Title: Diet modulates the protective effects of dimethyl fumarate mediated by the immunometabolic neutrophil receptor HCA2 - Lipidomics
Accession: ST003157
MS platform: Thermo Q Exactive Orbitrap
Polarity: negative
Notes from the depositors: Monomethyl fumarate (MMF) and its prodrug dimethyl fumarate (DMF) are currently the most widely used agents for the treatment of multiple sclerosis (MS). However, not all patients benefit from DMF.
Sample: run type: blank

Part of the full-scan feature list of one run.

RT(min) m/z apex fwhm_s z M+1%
29.64 806.525 2.1e4 19 - -
29.64 1039.817 2.1e4 8 - -
29.66 1147.818 4.2e4 15 - -
29.66 1486.750 3.2e4 63 - -
29.66 714.929 2.6e4 23 - -
29.66 1866.951 2.2e4 14 - -
29.69 983.789 2.8e4 74 - -
29.69 1217.779 2.3e4 15 1 102
29.71 1394.718 3.2e4 30 - -
29.71 674.887 2.3e4 7 - -
29.71 1269.773 2.2e4 34 - -
29.71 1554.737 2.0e4 26 - -
29.71 770.864 2.0e4 16 - -
29.71 604.873 1.9e4 17 - -
29.71 674.726 1.9e4 12 - -
29.71 498.914 1.8e4 14 - -
29.74 1137.787 2.2e4 8 - -
29.74 799.823 2.1e4 23 - -
29.74 692.874 2.0e4 18 - -
29.76 753.854 3.5e4 90 - -
29.76 1055.787 2.5e4 14 - -
29.76 840.872 2.2e4 15 - -
29.76 662.382 1.9e4 18 - -
29.76 740.850 1.8e4 7 - -
29.80 1150.799 2.2e4 7 - -
29.80 380.922 1.9e4 8 - -
29.80 925.821 1.8e4 9 - -
29.83 1285.764 2.3e4 20 - -
29.83 1128.751 2.1e4 31 - -
29.83 740.894 1.9e4 8 - -
29.83 1476.722 1.9e4 15 - -
29.85 1566.967 3.7e4 188 - -
29.85 1328.733 2.8e4 5 - -
29.85 1065.997 2.6e4 142 - -
29.85 1366.979 2.4e4 5 - -
29.85 1052.829 2.2e4 11 - -
29.85 1180.731 2.2e4 7 - -
29.85 639.340 2.0e4 28 - -
29.85 724.841 1.9e4 8 - -
29.87 1306.115 2.8e4 55 - -
